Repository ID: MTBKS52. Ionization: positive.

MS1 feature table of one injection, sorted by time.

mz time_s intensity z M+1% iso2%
858.141 292 1.1e1 - - -
813.165 293 2.9e1 - - -
812.674 293 2.2e1 - - -
1595.353 293 5.0e1 - - -
495.144 293 4.1e1 - - -
745.189 293 2.7e1 - - -
405.089 293 1.6e1 - - -
797.143 293 1.5e1 - - -
1564.367 294 3.8e1 - - -
798.156 294 3.4e1 - - -
771.900 294 3.0e1 - - -
1566.338 294 2.6e1 - - -
1541.439 294 2.2e1 1 100 -
785.190 294 3.2e1 - - -
413.065 294 3.0e1 - - -
139.022 294 1.3e1 - - -
770.199 295 4.5e1 - - -
154.992 295 1.8e1 - - -
596.172 295 3.0e1 - - -
159.972 295 1.2e1 - - -
509.127 296 5.3e1 - - -
625.180 296 2.3e1 - - -
301.074 297 4.2e1 - - -
463.125 297 2.9e1 - - -
112.015 297 1.9e1 - - -
111.988 297 1.5e1 - - -
115.962 297 1.2e1 - - -
139.987 298 1.4e1 - - -
186.959 298 4.4e1 - - -
433.076 298 2.1e1 - - -
596.179 299 2.2e1 - - -
581.149 299 2.0e1 - - -
219.097 299 1.6e1 - - -
158.004 299 1.6e1 - - -
112.961 299 1.5e1 - - -
110.017 299 1.3e1 - - -
355.121 299 3.4e1 - - -
495.131 299 2.8e1 - - -
171.998 299 1.3e1 - - -
141.964 300 3.9e1 - - -
517.116 300 1.0e1 - - -
515.187 302 3.4e1 - - -
650.253 302 1.4e1 - - -
100.509 302 1.3e1 - - -
110.020 302 1.8e1 - - -
209.152 302 1.6e1 - - -
569.315 303 4.6e1 - - -
596.171 303 1.9e1 - - -
209.157 303 1.7e1 - - -
531.179 303 1.2e1 - - -
661.188 303 2.9e1 - - -
331.081 303 2.3e1 - - -
112.017 304 2.3e1 - - -
701.152 304 1.6e1 - - -
596.286 304 3.1e1 - - -
158.000 304 1.0e1 - - -
139.991 305 1.1e1 - - -
117.935 305 1.0e1 - - -
655.180 305 2.9e1 - - -
111.985 305 2.8e1 - - -
102.090 305 1.0e1 - - -
589.190 306 9.9e0 - - -
509.131 306 3.2e1 - - -
599.151 306 1.8e1 - - -
347.084 307 4.8e1 - - -
594.267 307 2.5e1 - - -
580.185 307 1.5e1 - - -
169.981 308 1.5e1 - - -
112.957 308 1.4e1 - - -
552.255 310 3.0e1 - - -
875.263 310 1.0e1 - - -
551.183 310 1.8e1 - - -
114.969 310 1.0e1 - - -
156.966 311 1.1e1 - - -
639.193 311 3.9e1 1 49 -
793.202 311 1.6e1 - - -
799.174 312 4.7e1 - - -
139.987 312 1.1e1 - - -
336.186 313 3.1e1 - - -
110.018 313 1.7e1 - - -
601.168 313 1.4e1 - - -
311.129 313 1.0e1 - - -
541.167 314 1.1e1 - - -
357.137 314 4.3e1 - - -
503.190 314 4.1e1 1 45 -
158.004 314 1.5e1 - - -
209.152 315 2.5e1 - - -
401.162 316 2.8e1 - - -
741.219 316 1.4e1 - - -
263.978 317 2.5e1 - - -
858.172 317 2.3e1 - - -
123.045 317 1.5e1 - - -
891.181 317 4.2e1 - - -
892.198 317 2.8e1 - - -
115.964 318 1.4e1 - - -
1040.180 319 4.6e1 - - -
546.051 319 2.1e1 - - -
594.049 319 1.1e1 - - -
515.117 319 2.5e1 - - -
898.144 319 1.6e1 - - -
